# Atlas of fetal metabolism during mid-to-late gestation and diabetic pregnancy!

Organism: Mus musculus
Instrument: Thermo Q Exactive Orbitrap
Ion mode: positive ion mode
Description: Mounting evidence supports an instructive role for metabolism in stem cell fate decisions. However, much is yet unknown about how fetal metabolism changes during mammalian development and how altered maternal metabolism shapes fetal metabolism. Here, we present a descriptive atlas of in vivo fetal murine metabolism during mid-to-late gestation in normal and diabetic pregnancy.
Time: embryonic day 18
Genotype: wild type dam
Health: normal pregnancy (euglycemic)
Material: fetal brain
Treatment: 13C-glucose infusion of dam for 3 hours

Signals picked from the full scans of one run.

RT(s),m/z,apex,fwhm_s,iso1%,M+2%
1146,618.687,9.5e3,52,-,-
1146,200.920,9.3e3,58,-,-
1146,630.677,7.6e3,24,-,-
1150,84.045,7.3e3,214,-,-
1153,743.654,6.7e3,24,-,-
1157,250.036,8.0e3,52,-,-
1157,212.135,8.0e3,18,-,-
1160,99.055,5.2e3,73,-,-
1164,569.709,9.2e3,48,-,-
1164,250.039,7.6e3,27,-,-
1167,198.006,5.6e3,34,-,-
1170,118.072,6.5e3,214,-,-
1170,280.843,5.4e3,20,-,-
1170,623.726,5.3e3,24,-,-
1170,176.937,4.4e3,14,-,-
1174,536.666,8.0e3,31,-,-
1174,500.699,7.0e3,27,-,-
1174,129.090,5.4e3,200,-,-
1174,118.100,5.4e3,167,-,-
1174,156.980,4.9e3,30,-,-
1174,331.000,4.5e3,55,-,-
1174,298.853,4.2e3,17,-,-
1177,418.753,1.3e4,38,-,-
1177,145.096,5.7e3,211,-,-
1177,201.158,5.2e3,58,-,-
1177,250.806,5.2e3,17,-,-
1181,336.808,2.3e4,41,-,-
1181,290.830,1.7e4,41,-,-
1181,372.776,1.4e4,37,-,-
1181,454.722,1.1e4,34,-,-
1181,456.718,6.4e3,20,-,-
1181,292.828,6.3e3,27,-,-
1181,250.095,6.2e3,34,-,-
1181,211.168,5.0e3,59,-,-
1184,254.863,2.8e4,72,-,-
1184,234.864,2.2e4,37,-,-
1184,332.787,1.5e4,37,-,-
1184,402.780,7.7e3,34,-,-
1184,228.884,6.2e3,27,-,-
1184,256.861,5.9e3,27,-,-
1184,414.786,5.5e3,17,-,-
1184,113.071,5.1e3,45,-,-
1184,91.054,4.5e3,111,-,-
1187,250.842,3.0e4,41,-,-
1187,356.802,1.5e4,34,-,-
1187,212.851,1.2e4,41,-,-
1187,332.840,1.2e4,30,-,-
1187,236.862,9.8e3,37,-,-
1187,520.691,9.0e3,30,-,-
1187,252.840,5.9e3,20,-,-
1187,346.836,5.8e3,17,-,-
1187,376.800,5.4e3,30,-,-
1187,384.791,5.0e3,14,-,-
1187,334.786,4.7e3,13,-,-
1187,180.101,4.2e3,27,-,-
1191,238.890,2.4e4,31,-,-
1191,320.835,1.5e4,44,-,-
1191,174.895,1.3e4,82,-,-
1191,316.813,1.3e4,31,-,-
1191,250.895,1.2e4,34,-,-
1191,438.748,1.1e4,41,-,-
1191,410.817,1.1e4,24,-,-
1191,422.773,9.3e3,17,-,-
1191,235.902,7.0e3,13,-,-
1191,294.884,6.7e3,24,-,-
1191,628.732,6.2e3,20,-,-
1191,358.800,6.0e3,14,-,-
1191,354.822,4.9e3,14,-,-
1191,208.190,4.8e3,55,-,-
1194,152.919,2.8e4,82,-,-
1194,194.876,2.7e4,82,-,-
1194,274.857,1.7e4,31,-,-
1194,366.819,1.0e4,21,-,-
1194,372.861,9.6e3,17,-,-
1194,244.882,9.3e3,27,-,-
1194,154.917,7.3e3,75,-,-
1194,212.911,7.3e3,17,-,-
1194,406.837,7.3e3,20,-,-
1194,276.854,6.7e3,20,-,-
1194,200.163,6.4e3,152,-,-
1194,371.987,6.0e3,21,-,-
1194,504.717,5.2e3,13,-,-
1194,139.977,5.1e3,34,-,-
1194,277.198,5.1e3,27,-,-
1194,232.117,4.6e3,97,-,-
1197,218.890,3.3e4,24,-,-
1197,142.026,2.9e4,66,-,-
1197,266.864,2.8e4,28,-,-
1197,211.956,1.5e4,35,-,-
1197,394.844,1.3e4,28,-,-
1197,196.877,1.2e4,24,-,-
1197,220.889,1.1e4,24,-,-
1197,235.956,1.0e4,45,-,-
1197,200.934,1.0e4,28,-,-
1197,316.866,9.1e3,21,-,-
1197,428.820,8.5e3,21,-,-
1197,328.872,7.0e3,21,-,-
1197,260.881,5.4e3,14,-,-
1197,101.071,5.3e3,83,-,-
1197,271.225,4.9e3,80,-,-
1197,118.050,4.8e3,73,-,-
1201,156.945,2.6e4,35,-,-
1201,234.868,2.5e4,24,-,-
1201,258.883,1.7e4,24,-,-
1201,300.840,1.5e4,24,-,-
1201,234.921,1.5e4,35,-,-
1201,328.864,1.2e4,24,-,-
1201,290.916,1.0e4,42,-,-
1201,228.005,1.0e4,35,-,-
1201,212.940,9.4e3,31,-,-
1201,244.924,7.1e3,28,-,-
1201,350.846,6.8e3,17,-,-
1201,454.810,6.3e3,24,-,-
1201,266.906,6.0e3,24,-,-
1201,500.866,5.6e3,21,-,-
1201,300.893,5.4e3,17,-,-
1201,196.937,5.1e3,28,-,-
1201,461.136,4.8e3,14,-,-
1205,209.068,7.6e4,83,9,8
1205,178.902,2.3e4,38,-,-
1205,272.031,2.2e4,42,-,-
1205,136.946,2.1e4,42,-,-
1205,289.932,1.8e4,45,-,-
1205,146.925,1.7e4,38,-,-
1205,312.898,1.6e4,35,-,-
1205,222.916,1.4e4,31,-,-
1205,158.921,1.4e4,35,-,-
1205,356.888,1.2e4,35,-,-
1205,219.928,1.2e4,42,-,-
1205,278.911,8.6e3,28,-,-
1205,204.915,7.4e3,46,-,-
1205,182.948,6.1e3,24,-,-
1205,218.041,5.9e3,42,-,-
1205,216.122,5.7e3,24,-,-
1205,129.065,5.2e3,173,-,-
1205,152.923,5.2e3,18,-,-
1205,313.932,5.0e3,35,-,-
1205,187.132,4.6e3,87,-,-
1205,176.127,4.6e3,24,-,-
1205,116.107,4.4e3,14,-,-
1208,184.919,5.6e4,35,-,-
1208,202.917,3.4e4,31,-,-
1208,218.895,2.9e4,42,-,-
1208,242.909,1.5e4,38,-,-
1208,250.890,1.4e4,35,-,-
1208,378.871,1.2e4,74,-,-
1208,180.903,1.1e4,35,-,-
1208,212.135,1.1e4,37,-,-
1208,367.909,9.1e3,39,-,-
1208,308.880,6.7e3,39,-,-
1208,312.024,6.5e3,17,-,-
1208,228.909,6.1e3,14,-,-
1208,356.013,5.8e3,14,-,-
1208,322.901,5.0e3,35,-,-
1208,198.006,4.1e3,21,-,-
1212,212.128,5.4e4,119,-,-
1212,284.866,1.1e4,42,-,-
1212,390.875,9.6e3,67,-,-
1212,434.865,8.1e3,46,-,-
1212,312.890,7.3e3,25,-,-
1215,438.836,8.4e3,88,-,-
1215,161.049,4.7e3,28,-,-
1222,422.861,9.3e3,173,-,-
1225,212.125,4.7e4,35,-,-
1225,212.178,2.0e4,90,-,-
1225,212.114,1.8e4,25,-,-
1225,212.137,1.2e4,35,-,-
1225,206.943,1.1e4,156,-,-
1225,362.896,1.1e4,156,-,-
1225,234.917,1.0e4,162,-,-
1225,484.892,4.8e3,67,-,-
1225,255.230,4.8e3,35,-,-
1225,189.122,4.3e3,18,-,-
1229,168.945,4.3e4,176,-,-
1229,212.071,1.5e4,49,-,-
1229,212.120,9.6e3,67,-,-
1229,89.071,6.0e3,211,-,-
1229,268.102,5.0e3,70,-,-
1232,212.174,1.8e4,35,-,-
1232,82.014,4.6e3,42,-,-
1236,228.949,1.1e4,156,-,-
1236,191.109,7.4e3,207,-,-
1236,117.066,6.7e3,211,-,-
1236,223.979,5.5e3,135,-,-
1236,134.080,5.2e3,39,-,-
1236,370.231,5.2e3,79,-,-
1236,299.954,4.6e3,131,-,-
1236,177.085,4.5e3,46,-,-
1240,218.947,2.4e4,156,-,-
1240,162.070,1.1e4,237,-,-
1240,406.885,7.9e3,156,-,-
1240,250.932,6.2e3,146,-,-
1240,292.906,5.7e3,156,-,-
1240,106.971,5.6e3,156,-,-
1240,121.973,5.2e3,88,-,-
1240,221.073,4.9e3,80,-,-
1240,314.047,4.3e3,21,-,-
1243,164.929,1.4e4,162,-,-
1243,200.200,5.1e3,80,-,-
1243,236.111,4.5e3,49,-,-
